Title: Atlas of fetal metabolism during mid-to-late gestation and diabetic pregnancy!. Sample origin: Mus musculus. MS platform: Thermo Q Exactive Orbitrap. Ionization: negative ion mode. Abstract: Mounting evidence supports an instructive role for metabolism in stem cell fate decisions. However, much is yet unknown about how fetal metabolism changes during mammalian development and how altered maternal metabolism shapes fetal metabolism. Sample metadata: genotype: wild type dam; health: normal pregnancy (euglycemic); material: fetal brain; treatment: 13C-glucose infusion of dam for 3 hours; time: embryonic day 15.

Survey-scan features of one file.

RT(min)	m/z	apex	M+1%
6.25	160.060	2.7e4	-
6.25	500.297	2.6e4	-
6.25	220.146	1.7e4	-
6.30	220.118	2.1e5	10
6.30	365.119	1.5e5	14
6.30	158.117	1.3e5	-
6.30	73.028	1.2e5	-
6.30	141.016	1.1e5	-
6.30	99.044	9.6e4	-
6.30	245.114	9.4e4	-
6.30	262.129	9.2e4	-
6.30	362.102	8.2e4	-
6.30	160.097	7.1e4	-
6.30	252.065	6.1e4	-
6.30	347.057	6.0e4	-
6.30	345.103	5.0e4	-
6.30	383.203	4.5e4	-
6.30	364.135	3.6e4	-
6.30	225.037	3.3e4	-
6.30	361.125	3.2e4	-
6.30	201.124	2.4e4	-
6.30	175.024	2.0e4	-
6.30	372.114	2.0e4	-
6.30	258.074	1.9e4	-
6.30	352.124	1.8e4	-
6.30	135.049	1.6e4	-
6.30	129.999	1.4e4	-
6.36	383.113	2.1e5	15
6.36	347.109	1.0e5	-
6.36	96.976	8.4e4	-
6.36	327.159	7.3e4	-
6.36	185.006	6.9e4	-
6.36	135.011	6.6e4	-
6.36	211.038	6.1e4	-
6.36	334.198	3.2e4	-
6.36	224.998	2.4e4	-
6.36	290.061	2.3e4	-
6.36	193.034	2.2e4	-
6.36	166.065	1.6e4	-
6.36	296.134	1.3e4	-
6.41	133.013	2.1e5	-
6.41	103.002	1.1e5	-
6.41	116.034	7.2e4	-
6.41	355.051	6.0e4	-
6.41	195.074	5.0e4	-
6.41	315.092	3.7e4	-
6.41	323.079	2.3e4	-
6.41	238.050	2.1e4	-
6.41	236.077	2.1e4	-
6.41	341.121	2.0e4	-
6.41	166.030	1.5e4	-
6.41	160.024	1.4e4	-
6.41	112.011	1.3e4	-
6.46	303.058	2.0e5	15
6.46	437.069	8.1e4	-
6.46	197.021	5.3e4	-
6.46	325.040	4.8e4	-
6.46	403.027	4.5e4	-
6.46	173.081	4.2e4	-
6.46	341.037	4.1e4	-
6.46	479.078	2.8e4	-
6.46	184.932	2.7e4	-
6.46	190.988	2.6e4	-
6.46	406.147	2.1e4	-
6.46	182.980	2.0e4	-
6.46	284.125	1.7e4	-
6.46	161.056	1.7e4	-
6.46	371.082	1.6e4	-
6.46	154.017	1.6e4	-
6.46	166.956	1.6e4	-
6.46	78.957	1.6e4	-
6.46	118.013	1.3e4	-
6.51	267.025	7.8e4	-
6.51	413.071	5.8e4	-
6.51	455.079	4.5e4	-
6.51	168.017	3.6e4	-
6.51	379.029	3.0e4	-
6.51	74.992	2.8e4	-
6.51	178.071	2.2e4	-
6.51	331.052	2.2e4	-
6.51	253.092	1.9e4	-
6.51	156.942	1.9e4	-
6.51	158.045	1.8e4	-
6.51	419.008	1.8e4	-
6.51	94.982	1.4e4	-
6.57	165.033	6.8e4	-
6.57	357.032	5.5e4	-
6.57	260.980	3.6e4	-
6.57	167.043	3.0e4	-
6.57	435.053	2.7e4	-
6.57	254.697	2.2e4	-
6.57	374.058	2.1e4	-
6.57	166.076	2.0e4	-
6.62	140.918	1.0e5	-
6.62	142.916	9.8e4	-
6.62	182.991	9.7e4	-
6.62	254.933	9.2e4	-
6.62	252.935	9.0e4	-
6.62	377.058	8.6e4	-
6.62	248.945	7.9e4	-
6.62	246.947	7.1e4	-
6.62	333.068	5.4e4	-
6.62	196.073	5.2e4	-
6.62	272.054	4.7e4	-
6.62	411.081	4.2e4	-
6.62	403.555	3.9e4	-
6.62	258.982	3.7e4	-
6.62	378.096	3.0e4	-
6.62	456.130	2.6e4	-
6.62	94.990	2.6e4	-
6.62	239.114	2.2e4	-
6.62	226.953	2.0e4	-
6.67	78.917	2.2e5	-
6.67	199.804	1.9e5	-
6.67	269.961	1.1e5	-
6.67	271.959	1.1e5	-
6.67	134.893	9.2e4	-
6.67	205.037	5.8e4	-
6.67	268.930	4.6e4	-
6.67	303.001	4.6e4	-
6.67	224.012	4.4e4	-
6.67	160.841	3.7e4	-
6.67	201.801	3.6e4	-
6.67	330.861	3.2e4	-
6.67	808.117	2.8e4	-
6.67	342.074	2.3e4	-
6.67	220.936	1.4e4	-
6.72	307.066	1.0e5	-
6.72	357.067	6.5e4	-
6.72	132.866	6.5e4	-
6.72	312.908	6.3e4	-
6.72	96.979	5.7e4	-
6.72	330.918	5.3e4	-
6.72	162.838	4.5e4	-
6.72	325.094	3.8e4	-
6.72	170.832	3.7e4	-
6.72	288.956	2.6e4	-
6.72	290.954	2.3e4	-
6.78	254.881	2.1e5	-
6.78	262.995	2.0e5	-
6.78	260.997	2.0e5	-
6.78	252.883	1.9e5	-
6.78	92.927	1.1e5	-
6.78	227.034	9.2e4	-
6.78	187.091	8.9e4	-
6.78	94.924	8.4e4	-
6.78	572.078	4.7e4	-
6.78	306.012	4.4e4	-
6.78	332.859	4.2e4	-
6.78	282.119	4.1e4	-
6.78	134.864	3.3e4	-
6.78	229.031	2.8e4	-
6.78	174.977	2.2e4	-
6.83	246.046	2.1e5	-
6.83	286.911	2.1e5	-
6.83	348.086	1.9e5	-
6.83	305.044	1.7e5	-
6.83	326.064	1.5e5	-
6.83	174.040	1.1e5	-
6.83	225.065	1.0e5	-
6.83	418.111	9.2e4	-
6.83	288.992	8.7e4	-
6.83	290.990	8.5e4	-
6.83	227.089	8.2e4	-
6.83	372.970	7.7e4	-
6.83	220.057	7.3e4	-
6.83	274.177	7.2e4	-
6.83	364.984	6.6e4	-
6.83	304.015	6.6e4	-
6.83	236.962	5.7e4	-
6.83	269.015	5.7e4	-
6.83	196.064	5.7e4	-
6.83	214.995	5.6e4	-
6.83	227.103	5.5e4	-
6.83	363.022	5.5e4	-
6.83	285.045	5.3e4	-
6.83	238.960	4.8e4	-
6.83	381.084	4.7e4	-
6.83	211.083	4.4e4	-
6.83	382.995	3.9e4	-
6.83	371.136	3.7e4	-
6.83	188.067	3.6e4	-
6.83	184.081	3.5e4	-
6.83	369.084	3.1e4	-
6.83	222.065	2.6e4	-
6.83	379.015	2.5e4	-
6.88	321.001	2.1e5	-
6.88	244.022	2.1e5	-
6.88	242.033	2.0e5	-
6.88	74.023	2.0e5	-
6.88	290.088	1.8e5	-
6.88	178.006	1.6e5	-
6.88	247.049	1.4e5	-
6.88	209.933	1.4e5	-
6.88	195.010	1.3e5	-
6.88	185.011	1.3e5	-
6.88	300.001	1.2e5	-
6.88	308.115	1.1e5	-
6.88	295.055	1.1e5	-
6.88	249.056	9.9e4	-
6.88	288.908	8.9e4	-
6.88	318.012	7.6e4	-
6.88	245.006	7.5e4	-
6.88	246.019	7.2e4	-
6.88	154.026	6.9e4	-
6.88	114.029	6.1e4	-
6.88	297.052	5.7e4	-
6.88	321.048	5.7e4	-
6.88	232.924	5.6e4	-
6.88	118.033	5.5e4	-
6.88	390.981	5.4e4	-
6.88	344.074	5.3e4	-
6.88	311.032	5.3e4	-
6.88	139.983	5.2e4	-
6.88	250.050	5.1e4	-
6.88	250.060	4.9e4	-
6.88	344.109	4.9e4	-
6.88	190.949	4.6e4	-
6.88	211.930	4.6e4	-
6.88	222.024	4.6e4	-
6.88	88.003	4.6e4	-
6.88	96.943	4.4e4	-
6.88	190.990	4.3e4	-
6.88	299.005	3.9e4	-
6.88	228.901	3.9e4	-
6.88	311.108	3.8e4	-
6.88	96.958	3.8e4	-
6.88	318.063	3.7e4	-
6.88	401.093	3.6e4	-
6.88	313.003	3.5e4	-
6.88	212.927	3.4e4	-
6.88	306.150	3.4e4	-
6.88	287.911	3.4e4	-
6.88	373.098	3.3e4	-
6.88	228.956	3.2e4	-
6.88	280.103	3.2e4	-
6.88	251.053	3.1e4	-
6.88	228.981	2.8e4	-
6.93	319.003	2.1e5	-
6.93	385.115	1.7e5	-
6.93	144.005	1.7e5	-
6.93	381.030	1.6e5	-
6.93	276.094	1.5e5	-
6.93	195.078	1.4e5	-
6.93	328.124	1.2e5	-
6.93	256.049	9.7e4	-
6.93	226.903	9.0e4	-
6.93	195.058	8.9e4	-
6.93	369.015	8.9e4	-
6.93	227.086	8.5e4	-
6.93	329.138	8.4e4	-
6.93	226.984	8.3e4	-
6.93	298.028	8.2e4	-
6.93	226.955	7.5e4	-
6.93	245.094	7.4e4	-
6.93	119.047	6.2e4	-
6.93	130.013	5.6e4	-
6.93	140.032	5.4e4	-
6.93	176.055	5.4e4	-
6.93	259.078	5.3e4	-
6.93	317.049	5.1e4	-
6.93	281.073	5.0e4	-
6.93	174.007	4.4e4	-
6.93	237.109	4.0e4	-
6.93	384.119	3.9e4	-
6.93	279.057	3.7e4	-
6.93	158.030	3.2e4	-
6.93	171.076	3.0e4	-
6.98	118.036	2.2e5	-
6.98	146.044	2.2e5	-
6.98	195.121	2.1e5	-
6.98	195.041	2.0e5	-
6.98	431.103	2.0e5	-
6.98	72.008	1.9e5	-
6.98	391.109	1.8e5	-
6.98	118.064	1.7e5	-
6.98	377.001	1.6e5	-
6.98	149.044	1.6e5	-
6.98	118.046	1.5e5	-
6.98	395.012	1.4e5	-
6.98	158.042	8.8e4	-
6.98	405.124	8.3e4	-
6.98	321.097	7.6e4	-
6.98	195.087	7.2e4	-
6.98	118.067	7.1e4	-
6.98	226.986	7.1e4	-
6.98	118.066	6.7e4	-
6.98	182.956	6.5e4	-
6.98	433.111	6.3e4	-
6.98	278.063	6.1e4	-
6.98	405.088	5.8e4	-
6.98	327.104	5.1e4	-
6.98	229.083	5.0e4	-
6.98	429.087	4.9e4	-
6.98	421.027	4.7e4	-
6.98	343.050	4.5e4	-
6.98	218.042	3.8e4	-
6.98	202.032	3.8e4	-
6.98	413.110	3.6e4	-
6.98	94.991	3.2e4	-
6.98	227.042	3.0e4	-
7.04	298.114	2.1e5	-
7.04	399.094	2.0e5	-
7.04	443.120	1.8e5	-
7.04	221.052	1.7e5	-
7.04	401.056	1.6e5	-
7.04	242.079	1.6e5	-
7.04	304.134	1.2e5	-
7.04	366.120	1.2e5	-
7.04	381.072	1.1e5	-
7.04	449.114	1.1e5	-
7.04	177.039	7.4e4	-
7.04	223.049	6.9e4	-
7.04	134.044	6.2e4	-
7.04	300.120	6.2e4	-
7.04	118.031	6.0e4	-
7.04	221.066	5.5e4	-
7.04	398.098	5.5e4	-
7.04	442.124	5.0e4	-
7.04	375.114	4.8e4	-
7.04	302.072	4.7e4	-
7.04	487.147	4.3e4	-
7.04	227.083	4.0e4	-
7.04	395.063	4.0e4	-
7.04	365.124	3.6e4	-
7.04	208.045	3.0e4	-
7.04	94.955	2.7e4	-
7.09	297.972	1.6e5	-
7.09	282.051	1.5e5	-
7.09	79.955	1.1e5	-
7.09	195.125	1.1e5	-
7.09	190.031	7.1e4	-
7.09	386.093	6.9e4	-
7.09	369.066	5.8e4	-
7.09	429.151	4.1e4	-
7.09	201.070	3.8e4	-
7.14	183.030	1.1e5	-
7.14	182.955	7.7e4	-
7.14	299.101	7.5e4	-
7.14	334.080	6.5e4	-
7.14	631.139	5.6e4	-
7.14	195.013	5.6e4	-
7.14	643.248	5.1e4	-
7.19	320.065	1.4e5	-
7.19	314.018	1.2e5	-
7.19	182.936	1.1e5	-
7.19	226.048	1.0e5	-
7.19	123.901	5.5e4	-
7.19	78.957	5.3e4	-
7.19	318.160	4.3e4	-
7.19	207.033	4.3e4	-
7.19	143.034	4.2e4	-
7.19	184.894	3.8e4	-
7.24	88.017	2.2e5	-
7.24	294.028	1.6e5	-
7.24	231.098	1.3e5	-
7.24	152.043	1.3e5	-
7.24	279.076	1.2e5	-
7.24	310.090	1.1e5	-
7.24	168.042	8.3e4	-
7.24	333.060	8.0e4	-
7.24	341.149	6.9e4	-
7.24	88.046	4.1e4	-
7.29	88.049	2.0e5	-
7.29	277.058	2.0e5	-
7.29	506.124	2.0e5	-
7.29	130.066	1.4e5	-
7.29	334.044	1.4e5	-
7.29	767.244	9.3e4	-
7.29	88.028	7.2e4	-
7.29	207.989	5.6e4	-
7.29	329.124	4.9e4	-
7.34	761.189	2.2e5	-
7.34	335.094	2.1e5	-
7.34	126.039	1.7e5	-
7.34	125.987	1.4e5	-
7.34	183.028	1.3e5	-
7.34	880.148	1.3e5	45
7.34	892.258	8.2e4	-
7.34	149.985	7.9e4	-
7.34	254.033	7.1e4	-
7.34	228.080	7.1e4	-
7.34	310.091	7.0e4	-
7.34	81.951	6.7e4	-
7.34	126.999	6.6e4	-
7.34	376.031	6.6e4	-
7.34	253.013	6.0e4	-
7.39	112.987	2.2e5	-
7.39	167.996	1.7e5	-
7.39	337.089	1.6e5	-
7.39	278.998	1.5e5	-
7.39	886.203	1.5e5	-
7.39	319.078	1.0e5	-
7.39	106.979	8.9e4	-
7.39	128.006	8.0e4	-
7.39	89.036	7.9e4	-
7.39	300.020	7.4e4	-
7.39	363.073	7.3e4	-
7.39	392.200	6.7e4	-
7.39	321.105	4.5e4	-
